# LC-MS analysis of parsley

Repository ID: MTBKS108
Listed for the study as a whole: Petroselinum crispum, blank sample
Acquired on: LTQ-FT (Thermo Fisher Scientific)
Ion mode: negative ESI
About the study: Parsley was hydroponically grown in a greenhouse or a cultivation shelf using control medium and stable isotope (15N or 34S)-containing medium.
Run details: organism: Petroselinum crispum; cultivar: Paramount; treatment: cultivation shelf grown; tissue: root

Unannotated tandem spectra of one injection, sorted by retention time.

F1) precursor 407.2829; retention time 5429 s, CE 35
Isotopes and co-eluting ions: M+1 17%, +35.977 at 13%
343.3331	7
389.3461	100

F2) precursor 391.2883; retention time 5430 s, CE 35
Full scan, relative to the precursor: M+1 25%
299.2428	3
327.3371	22
337.2826	9
345.3230	100
347.1938	8
373.3060	56
374.3113	3

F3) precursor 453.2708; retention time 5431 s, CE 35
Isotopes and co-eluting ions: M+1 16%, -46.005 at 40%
407.3628	100
435.1652	4

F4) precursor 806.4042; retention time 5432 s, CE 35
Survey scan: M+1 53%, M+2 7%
503.5087	14
710.4946	7
728.5302	22
734.7383	7
754.5281	16
759.3825	100
760.3763	91
762.3940	76
787.7055	9
788.5437	42

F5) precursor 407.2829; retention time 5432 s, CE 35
343.3231	4
389.3210	100

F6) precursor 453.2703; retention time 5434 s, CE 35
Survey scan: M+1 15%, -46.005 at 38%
407.3308	100
435.1496	6

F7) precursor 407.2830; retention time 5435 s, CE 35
343.4069	7
389.3330	100

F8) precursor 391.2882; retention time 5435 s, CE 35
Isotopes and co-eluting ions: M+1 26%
304.0919	3
319.2927	5
327.3274	16
337.1988	8
345.2168	100
347.1854	9
373.2864	38
375.3062	4
376.4213	4

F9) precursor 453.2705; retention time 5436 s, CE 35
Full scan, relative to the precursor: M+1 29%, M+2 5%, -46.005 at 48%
407.3636	100
435.1653	4

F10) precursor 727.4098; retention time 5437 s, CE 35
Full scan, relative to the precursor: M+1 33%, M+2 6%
397.4580	19
518.8591	18
565.5081	14
663.1487	15
680.4958	30
681.2792	100
682.6794	15
683.3376	14
691.3497	13
709.2520	40

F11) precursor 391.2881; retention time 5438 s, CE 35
327.3892	15
337.3082	10
345.2253	100
347.1218	5
348.1694	3
373.2757	51
375.2206	7

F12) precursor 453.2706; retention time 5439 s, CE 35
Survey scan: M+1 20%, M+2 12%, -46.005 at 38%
407.3181	100
434.8549	4

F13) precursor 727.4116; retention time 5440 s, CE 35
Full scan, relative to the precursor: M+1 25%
325.3795	8
467.0865	6
522.2018	6
531.5775	5
551.2599	6
556.9412	8
681.1487	100
681.8610	6
683.4312	26
701.9727	7

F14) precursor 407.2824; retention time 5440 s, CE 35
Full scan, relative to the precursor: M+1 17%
343.3748	7
389.3180	100

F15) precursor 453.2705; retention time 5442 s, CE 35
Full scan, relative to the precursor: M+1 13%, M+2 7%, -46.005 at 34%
407.3259	100
420.4984	4
435.0796	5

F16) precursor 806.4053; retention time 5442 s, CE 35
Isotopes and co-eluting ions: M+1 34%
644.2380	22
666.6965	23
692.4398	42
728.5416	40
736.3943	41
754.4521	64
759.4590	100
760.4267	34
762.4370	84
788.5138	70

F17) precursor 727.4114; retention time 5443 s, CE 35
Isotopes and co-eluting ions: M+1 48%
359.2031	10
390.4566	10
423.3082	6
431.9019	10
435.2870	5
509.2037	5
551.3058	7
681.2985	100
683.8364	14
709.1656	18

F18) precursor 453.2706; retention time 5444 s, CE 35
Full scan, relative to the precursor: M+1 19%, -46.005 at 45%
407.3398	100
421.3932	4
435.1038	5

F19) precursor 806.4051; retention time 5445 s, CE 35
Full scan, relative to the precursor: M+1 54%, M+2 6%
628.5711	20
666.6429	21
692.6954	20
728.5798	43
754.4754	45
759.5062	44
760.5068	21
762.5204	97
772.3468	27
788.3248	100

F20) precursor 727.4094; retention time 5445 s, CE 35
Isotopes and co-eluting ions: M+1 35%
397.3686	6
563.2325	9
613.5004	8
663.0207	17
679.4808	8
681.2552	100
683.8473	6
691.2281	36
691.9116	6
709.2617	14

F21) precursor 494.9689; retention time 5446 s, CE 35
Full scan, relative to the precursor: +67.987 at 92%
431.0356	100
456.2539	5
476.3156	3

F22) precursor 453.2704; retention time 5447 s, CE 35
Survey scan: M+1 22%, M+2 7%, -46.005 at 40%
407.4225	100
435.1466	4

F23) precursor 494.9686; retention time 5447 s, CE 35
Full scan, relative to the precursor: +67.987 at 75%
255.3094	4
431.0252	100
476.4551	4
477.3592	4

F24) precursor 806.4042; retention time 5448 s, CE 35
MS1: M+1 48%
692.5638	39
710.5844	27
728.4841	33
744.3511	27
754.4233	63
759.5887	37
760.6322	22
762.3651	69
772.4279	30
788.3435	100

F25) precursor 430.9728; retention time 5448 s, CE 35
152.9124	22
169.0174	90
196.8151	16
269.1428	29
281.0656	100
371.1582	14
387.2542	23
399.3494	20
412.6513	29
413.3971	16

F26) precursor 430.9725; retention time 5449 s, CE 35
169.0306	76
231.1024	20
269.1390	18
281.0151	100
340.3567	12
387.3360	17
402.4171	10
404.2233	11
412.3550	22
413.3525	26

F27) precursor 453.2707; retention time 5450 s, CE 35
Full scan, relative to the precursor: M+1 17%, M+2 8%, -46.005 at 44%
407.3206	100
420.3468	3
435.0543	5

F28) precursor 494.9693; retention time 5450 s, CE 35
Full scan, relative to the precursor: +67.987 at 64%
431.0863	100

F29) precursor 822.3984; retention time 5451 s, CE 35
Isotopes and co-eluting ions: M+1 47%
484.3246	4
534.6334	5
657.5357	4
664.7465	4
708.3739	7
726.4059	32
744.3987	72
760.4467	17
778.4769	100
804.3104	26

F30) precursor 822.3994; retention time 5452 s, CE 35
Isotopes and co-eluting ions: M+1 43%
600.5674	4
708.5105	11
726.4357	41
744.4080	73
760.0218	5
760.6279	13
770.4031	9
778.3726	100
786.4844	5
804.3246	26

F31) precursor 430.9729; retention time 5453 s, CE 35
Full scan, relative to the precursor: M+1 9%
153.0354	18
169.0050	96
230.9907	20
268.9944	25
277.0716	8
281.0599	100
298.2669	12
384.8775	15
412.7033	44
413.5061	22

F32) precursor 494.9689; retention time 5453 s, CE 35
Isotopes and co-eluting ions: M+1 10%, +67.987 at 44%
255.2639	10
431.0171	100

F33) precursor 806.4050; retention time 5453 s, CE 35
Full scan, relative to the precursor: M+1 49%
628.4026	24
692.4707	25
710.3724	23
728.5413	43
754.4859	63
759.4850	71
760.5455	37
762.5025	100
772.4406	28
788.4681	59

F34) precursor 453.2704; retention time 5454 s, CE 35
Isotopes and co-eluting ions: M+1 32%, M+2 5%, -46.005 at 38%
407.3226	100
434.9560	7

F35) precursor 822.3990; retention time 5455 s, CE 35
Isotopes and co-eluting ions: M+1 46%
484.3220	5
600.5990	4
708.5320	13
726.4272	46
744.5142	80
760.4745	16
770.3545	10
778.3541	100
803.6513	4
804.4639	32

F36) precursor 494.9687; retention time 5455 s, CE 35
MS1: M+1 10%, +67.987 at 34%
255.2835	8
431.0281	100

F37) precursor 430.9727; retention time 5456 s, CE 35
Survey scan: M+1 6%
169.0077	98
231.0399	12
259.0685	9
281.0855	100
282.0948	13
384.1427	9
386.6711	18
387.3510	12
412.2951	15
413.3712	17

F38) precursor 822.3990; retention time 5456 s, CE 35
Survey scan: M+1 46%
726.3678	46
727.5083	45
744.4919	87
745.4142	60
760.2104	19
770.5133	14
778.3918	99
779.3839	100
804.3892	31
805.5659	27

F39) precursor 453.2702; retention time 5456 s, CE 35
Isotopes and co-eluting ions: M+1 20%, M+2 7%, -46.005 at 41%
407.4085	100
435.0642	5

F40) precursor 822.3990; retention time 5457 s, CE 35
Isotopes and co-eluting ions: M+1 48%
484.2692	4
708.4359	5
726.5276	45
744.5121	92
760.4132	22
770.4426	8
778.3705	100
788.3174	6
803.6703	4
804.4183	38

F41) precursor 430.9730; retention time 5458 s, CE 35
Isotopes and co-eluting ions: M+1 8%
168.9802	100
231.0048	11
269.1593	18
281.0580	96
297.9991	13
327.2448	9
353.7275	5
387.1065	6
412.1944	20
413.1920	26

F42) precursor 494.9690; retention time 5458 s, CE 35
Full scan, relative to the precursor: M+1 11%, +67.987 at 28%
255.2628	11
431.0473	100

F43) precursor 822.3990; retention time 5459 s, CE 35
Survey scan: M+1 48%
726.4718	32
727.3918	27
744.3926	63
745.4234	55
760.3999	15
761.5240	9
778.3418	100
779.4582	71
804.5063	27
805.4001	27

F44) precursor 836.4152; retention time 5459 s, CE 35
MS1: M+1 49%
739.9846	9
741.3931	7
782.7994	11
790.5944	100
791.7259	11
800.3897	16
804.7662	8
816.8674	12
817.7226	14
818.5497	21

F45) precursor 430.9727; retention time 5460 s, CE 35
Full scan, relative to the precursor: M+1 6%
169.0044	84
231.1229	9
269.0519	5
281.0184	100
298.2250	6
384.1142	6
385.2655	6
399.1724	6
412.2444	11
413.3233	24

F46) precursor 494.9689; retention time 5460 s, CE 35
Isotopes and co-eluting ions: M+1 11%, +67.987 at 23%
431.0192	100

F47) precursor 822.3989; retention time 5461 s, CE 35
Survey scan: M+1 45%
484.2877	6
664.5736	6
708.3118	7
726.4603	37
744.3890	56
760.4955	12
770.4796	6
778.3802	100
786.2885	5
804.4933	25

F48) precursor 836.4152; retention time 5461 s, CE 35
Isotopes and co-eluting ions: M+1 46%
506.3200	16
558.7548	14
581.6569	24
662.5801	15
747.4205	14
789.5803	25
790.5152	100
792.4734	40
817.9335	14
818.7535	38

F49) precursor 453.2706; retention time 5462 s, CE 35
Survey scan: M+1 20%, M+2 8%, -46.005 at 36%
407.3534	100
435.1541	7

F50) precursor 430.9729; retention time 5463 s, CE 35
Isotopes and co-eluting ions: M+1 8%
168.9408	100
231.0078	9
269.1659	9
281.0540	99
384.2195	3
398.2825	3
412.2776	11
413.1023	18

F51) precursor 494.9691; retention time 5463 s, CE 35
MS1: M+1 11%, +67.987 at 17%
255.2398	14
431.0415	100

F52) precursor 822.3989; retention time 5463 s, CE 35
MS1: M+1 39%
708.5361	6
726.3463	29
744.3984	63
760.3261	10
770.3313	8
778.3417	100
786.5096	4
804.4523	31

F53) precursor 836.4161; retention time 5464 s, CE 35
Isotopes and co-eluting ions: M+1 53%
627.5129	11
707.7704	14
730.6119	9
761.7901	17
775.7806	15
789.9601	9
790.6161	100
791.5673	12
792.8656	10
818.4329	51

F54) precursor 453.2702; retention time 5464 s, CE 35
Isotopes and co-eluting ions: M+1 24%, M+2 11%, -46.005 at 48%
407.3241	100
435.1260	5

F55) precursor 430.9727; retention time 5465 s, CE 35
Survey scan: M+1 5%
168.9792	87
230.9964	10
269.1413	5
281.1026	100
282.0212	5
340.2812	5
355.9077	4
387.0827	5
399.0338	5
412.5047	12

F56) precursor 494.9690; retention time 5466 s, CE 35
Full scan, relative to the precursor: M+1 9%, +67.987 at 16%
255.2855	15
431.0322	100

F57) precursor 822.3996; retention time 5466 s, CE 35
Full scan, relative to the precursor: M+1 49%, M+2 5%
484.2961	6
657.3658	4
708.4265	3
726.4996	30
744.4398	64
760.4669	22
770.4658	8
778.4551	100
786.6326	4
804.2437	31

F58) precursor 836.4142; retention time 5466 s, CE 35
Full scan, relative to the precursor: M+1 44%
494.5131	10
639.1136	15
700.2707	9
774.3090	18
789.4413	22
790.6725	100
792.4296	38
817.8568	12
818.5993	32
819.3585	8

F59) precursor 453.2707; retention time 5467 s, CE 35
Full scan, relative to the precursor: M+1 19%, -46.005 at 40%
407.4032	100
435.0105	8

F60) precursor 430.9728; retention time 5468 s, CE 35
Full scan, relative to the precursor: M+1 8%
169.0021	97
230.9919	13
269.2661	7
280.9940	100
298.2230	5
371.2068	5
386.1593	6
398.1380	5
412.2632	5
413.2907	11

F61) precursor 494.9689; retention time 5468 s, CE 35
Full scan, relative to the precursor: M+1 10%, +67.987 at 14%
255.2579	15
430.9995	100

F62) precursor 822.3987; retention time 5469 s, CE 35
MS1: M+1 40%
618.6569	8
708.5217	6
726.5389	52
744.4440	100
760.4477	24
770.4601	15
777.8929	14
778.5302	86
786.5975	6
804.2906	35

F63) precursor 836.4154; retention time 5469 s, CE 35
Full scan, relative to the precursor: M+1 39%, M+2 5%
633.3010	18
690.2728	37
774.5278	18
789.6956	33
790.4835	100
792.0363	50
808.4255	19
814.0260	29
818.1419	37
827.5680	66

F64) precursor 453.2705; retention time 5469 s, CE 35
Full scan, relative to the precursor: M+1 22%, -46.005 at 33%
407.4019	100
434.9410	4

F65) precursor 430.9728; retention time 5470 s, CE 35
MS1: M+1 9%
169.0005	69
219.0509	3
231.0193	9
281.0543	100
403.8899	3
412.3802	4
413.3226	8

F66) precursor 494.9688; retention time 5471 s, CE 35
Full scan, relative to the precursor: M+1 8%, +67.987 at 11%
255.2748	15
431.0250	100

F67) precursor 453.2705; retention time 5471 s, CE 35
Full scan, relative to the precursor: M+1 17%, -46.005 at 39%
407.3591	100
435.0806	8

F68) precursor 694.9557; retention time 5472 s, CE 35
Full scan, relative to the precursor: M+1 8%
631.0450	100

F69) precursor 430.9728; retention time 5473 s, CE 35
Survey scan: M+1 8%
168.9306	96
230.9385	10
268.9697	4
281.0145	100
282.1664	4
341.1945	6
386.2225	6
410.9077	4
412.3609	8
413.2884	10

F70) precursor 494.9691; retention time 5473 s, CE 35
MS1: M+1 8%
255.2431	15
431.0604	100

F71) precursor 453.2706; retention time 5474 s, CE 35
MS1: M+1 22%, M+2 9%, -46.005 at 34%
407.3343	100
435.1623	5

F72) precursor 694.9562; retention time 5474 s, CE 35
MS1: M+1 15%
631.1022	100

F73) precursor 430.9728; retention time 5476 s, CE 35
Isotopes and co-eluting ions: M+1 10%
168.9265	100
230.9531	9
269.1696	4
281.1016	97
356.7216	4
387.3245	8
397.9705	7
399.2091	4
412.4990	4
413.3724	8

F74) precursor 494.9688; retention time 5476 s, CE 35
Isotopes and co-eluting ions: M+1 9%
255.3615	12
431.0345	100

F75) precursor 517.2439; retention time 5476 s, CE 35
229.0862	4
393.3464	4
411.4164	6
422.0751	4
461.6680	8
463.2972	100
471.2674	10
473.3087	13
474.6679	11
499.6985	21

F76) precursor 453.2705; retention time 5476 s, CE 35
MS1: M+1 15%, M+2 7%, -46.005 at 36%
407.3683	100
435.3764	6

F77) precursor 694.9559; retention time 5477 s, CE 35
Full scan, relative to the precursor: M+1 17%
630.9911	100

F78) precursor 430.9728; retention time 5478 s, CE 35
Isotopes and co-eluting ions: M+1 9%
169.0043	100
230.9998	6
280.9656	94
387.3045	4
413.2260	10

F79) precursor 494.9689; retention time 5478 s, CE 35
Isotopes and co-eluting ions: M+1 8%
255.2774	16
431.0052	100

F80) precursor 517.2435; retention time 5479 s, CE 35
175.1172	16
382.8771	15
454.2791	15
461.2479	24
463.2096	100
475.3669	31
479.2069	20
482.3928	44
485.1918	29
499.2769	85

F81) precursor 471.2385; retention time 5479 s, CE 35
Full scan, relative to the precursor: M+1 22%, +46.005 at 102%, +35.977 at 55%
210.0414	12
261.1161	10
295.1926	100
305.0996	17
311.2836	39
409.3468	42
427.2797	29
452.3165	13
453.3047	29
454.0988	11

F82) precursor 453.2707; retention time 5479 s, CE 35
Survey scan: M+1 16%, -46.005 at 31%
407.3492	100
409.3525	6
435.1903	8

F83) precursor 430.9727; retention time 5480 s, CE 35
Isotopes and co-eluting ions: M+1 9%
168.9172	100
230.9726	5
269.1635	6
280.9964	77
386.4160	5
387.3383	9
412.2753	3

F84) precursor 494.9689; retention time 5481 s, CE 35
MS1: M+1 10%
255.2685	12
431.0361	100

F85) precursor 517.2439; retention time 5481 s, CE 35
403.4529	16
443.0782	22
457.2322	39
463.4358	100
471.9282	44
473.6736	21
474.4649	31
489.4865	27
499.2419	46
501.5474	22

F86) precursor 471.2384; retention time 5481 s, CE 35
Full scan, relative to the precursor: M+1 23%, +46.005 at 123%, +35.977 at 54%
295.2404	100
311.3019	40
391.3070	9
409.3741	47
426.4959	9
427.3270	24
435.4114	11
452.2422	9
453.2967	26
456.3044	9

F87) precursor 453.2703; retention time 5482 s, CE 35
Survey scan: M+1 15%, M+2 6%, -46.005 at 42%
407.3927	100
409.2951	6
435.2787	9

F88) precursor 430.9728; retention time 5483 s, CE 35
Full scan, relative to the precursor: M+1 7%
169.0191	98
231.0638	12
281.1128	100
282.1696	4
370.1256	4
386.7398	3
387.4121	3
412.4472	3

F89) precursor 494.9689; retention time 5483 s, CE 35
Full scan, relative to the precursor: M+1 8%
255.2381	10
431.0406	100

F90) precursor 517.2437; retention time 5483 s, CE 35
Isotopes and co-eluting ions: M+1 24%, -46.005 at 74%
368.7851	16
375.7168	17
411.6633	25
463.5231	100
468.8885	24
472.5500	21
473.4653	44
499.2891	83
500.3685	39
502.2758	15

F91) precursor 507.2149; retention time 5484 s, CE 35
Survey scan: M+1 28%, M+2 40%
295.3067	69
381.4457	24
420.4328	26
421.1743	39
427.3797	23
461.1878	63
462.3102	28
463.3260	100
471.3381	87
489.1264	77

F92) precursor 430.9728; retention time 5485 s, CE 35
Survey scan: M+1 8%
168.9936	89
218.9127	5
231.0160	7
281.0511	100
413.3786	7

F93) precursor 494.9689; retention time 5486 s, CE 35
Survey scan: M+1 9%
255.2393	10
431.0567	100

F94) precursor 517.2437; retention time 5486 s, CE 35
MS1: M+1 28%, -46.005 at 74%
353.3973	12
445.0151	16
461.3547	15
463.5070	100
473.4536	35
475.1030	13
489.5228	24
499.2754	67
510.3720	14
511.3260	17

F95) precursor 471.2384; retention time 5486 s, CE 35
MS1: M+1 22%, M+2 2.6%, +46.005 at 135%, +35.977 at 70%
251.2723	8
261.1779	7
295.2754	100
311.2884	29
324.2784	6
355.4137	8
409.3266	42
426.3404	21
427.3817	29
453.1152	40

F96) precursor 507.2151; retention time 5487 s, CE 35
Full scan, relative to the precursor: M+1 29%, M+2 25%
231.1313	6
311.1842	9
325.3427	15
409.2548	8
421.3842	6
460.4317	10
463.2733	100
471.3806	14
483.4051	9
489.5346	35

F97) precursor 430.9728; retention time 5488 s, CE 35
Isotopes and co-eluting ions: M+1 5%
168.9138	91
219.0190	4
231.0038	11
232.1223	5
269.0427	6
280.9867	100
282.0208	5

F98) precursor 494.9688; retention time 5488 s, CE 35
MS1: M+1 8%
255.2892	9
431.0113	100

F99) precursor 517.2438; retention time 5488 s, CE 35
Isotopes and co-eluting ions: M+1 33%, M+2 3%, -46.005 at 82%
269.0940	16
352.2046	9
397.0619	10
445.4715	12
454.2780	37
463.2435	100
471.2009	28
475.4704	17
492.9426	11
499.5623	14

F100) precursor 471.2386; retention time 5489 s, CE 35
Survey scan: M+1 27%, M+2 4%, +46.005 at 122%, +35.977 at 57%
251.1846	8
261.1376	8
295.2662	100
311.2460	45
391.2784	11
409.3768	35
426.2945	13
427.2444	29
452.4831	14
453.3922	29
